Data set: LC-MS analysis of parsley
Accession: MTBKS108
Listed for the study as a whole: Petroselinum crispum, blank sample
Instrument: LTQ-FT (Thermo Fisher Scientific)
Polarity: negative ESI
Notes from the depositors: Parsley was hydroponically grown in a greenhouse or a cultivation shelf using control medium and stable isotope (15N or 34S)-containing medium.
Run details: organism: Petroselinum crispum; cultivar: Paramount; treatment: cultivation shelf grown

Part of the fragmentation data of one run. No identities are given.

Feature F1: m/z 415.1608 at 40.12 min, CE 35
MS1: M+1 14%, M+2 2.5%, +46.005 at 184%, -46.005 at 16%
149.0764[32]; 161.0154[260]; 187.1839[38]; 233.2378[39]; 241.0792[25]; 271.2701[63]; 283.1766[1000]; 293.0507[77]; 313.1767[60]; 355.3366[21]

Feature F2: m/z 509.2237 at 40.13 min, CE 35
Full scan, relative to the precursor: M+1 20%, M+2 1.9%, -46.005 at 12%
463.2570[1000]

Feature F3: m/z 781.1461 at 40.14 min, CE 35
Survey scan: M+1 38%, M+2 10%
489.1915[184]; 531.2842[119]; 693.2491[1000]; 737.0399[127]

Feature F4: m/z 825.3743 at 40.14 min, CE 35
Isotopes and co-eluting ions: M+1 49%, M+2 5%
341.0416[363]; 361.2074[264]; 385.2838[75]; 410.2358[75]; 517.3577[65]; 571.5173[67]; 581.3463[47]; 615.9412[78]; 639.0458[56]; 644.0320[107]; 649.3243[127]; 704.3397[78]; 707.2394[53]; 733.4769[51]; 735.1963[78]; 737.1069[84]; 739.4166[420]; 745.6392[80]; 780.6678[291]; 781.3671[1000]; 806.2872[82]; 807.4099[246]

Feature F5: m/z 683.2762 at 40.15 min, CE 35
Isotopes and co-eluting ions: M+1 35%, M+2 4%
269.1225[65]; 289.0280[168]; 299.3058[113]; 359.3752[136]; 489.4481[180]; 503.2681[190]; 505.5789[140]; 506.2870[186]; 507.4244[985]; 518.2093[93]; 521.4230[121]; 524.5054[79]; 525.4924[178]; 545.4571[68]; 561.1798[116]; 563.2607[688]; 603.1711[82]; 621.4164[113]; 622.5677[128]; 646.4233[76]; 653.2571[164]; 665.1839[1000]

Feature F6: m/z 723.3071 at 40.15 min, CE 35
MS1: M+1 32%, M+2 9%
384.9081[309]; 459.5330[323]; 470.3940[248]; 475.9174[197]; 501.0550[180]; 509.7037[171]; 519.4946[190]; 521.1800[152]; 547.3594[109]; 555.2977[181]; 574.5326[218]; 589.4545[237]; 607.2529[596]; 619.4202[237]; 637.3177[234]; 663.2616[105]; 677.2466[250]; 679.1724[1000]; 686.5518[222]; 693.8913[175]; 704.4774[242]; 705.8239[205]

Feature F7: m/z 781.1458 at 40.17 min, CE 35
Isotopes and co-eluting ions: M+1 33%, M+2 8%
489.3254[172]; 531.1933[112]; 693.1929[1000]; 737.0106[152]

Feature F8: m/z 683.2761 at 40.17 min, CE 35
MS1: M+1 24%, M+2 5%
359.3418[63]; 465.5557[63]; 474.4235[43]; 485.0238[94]; 489.1729[211]; 493.5200[42]; 503.2994[112]; 505.6555[84]; 506.4506[267]; 507.3673[1000]; 520.6180[49]; 545.3065[48]; 551.3568[55]; 563.3200[460]; 567.3138[77]; 621.3285[136]; 623.5849[92]; 639.1014[156]; 647.1103[178]; 653.3470[83]; 664.6143[210]; 665.5737[236]

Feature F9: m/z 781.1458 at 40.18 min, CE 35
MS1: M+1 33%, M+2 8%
489.2203[67]; 490.2289[108]; 531.2901[25]; 532.3096[97]; 693.4131[121]; 694.2480[1000]; 737.2464[43]; 738.0019[91]

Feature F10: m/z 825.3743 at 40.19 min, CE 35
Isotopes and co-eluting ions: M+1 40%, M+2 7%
321.1446[73]; 340.8454[114]; 361.3342[227]; 411.2075[93]; 482.2610[89]; 502.7438[163]; 533.2705[65]; 586.1529[56]; 641.2212[73]; 645.2727[141]; 647.9252[146]; 649.0957[302]; 651.3776[120]; 662.4716[117]; 721.3191[55]; 739.4346[511]; 745.6144[234]; 753.2846[61]; 780.4785[324]; 781.3475[1000]; 806.7010[198]; 807.5394[284]

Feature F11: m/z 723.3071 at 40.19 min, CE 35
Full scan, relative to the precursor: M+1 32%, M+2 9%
335.2511[128]; 372.1102[206]; 393.4366[71]; 497.2687[52]; 509.2056[385]; 522.2543[70]; 539.0336[65]; 549.5385[122]; 560.4777[246]; 576.7089[57]; 602.9369[1000]; 607.6248[432]; 635.3094[147]; 663.4203[147]; 679.5219[240]; 688.3486[250]; 693.5739[247]; 704.6210[324]; 705.4362[249]

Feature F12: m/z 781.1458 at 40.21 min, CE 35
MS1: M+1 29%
489.3026[197]; 531.2813[116]; 693.2238[1000]; 736.9442[144]
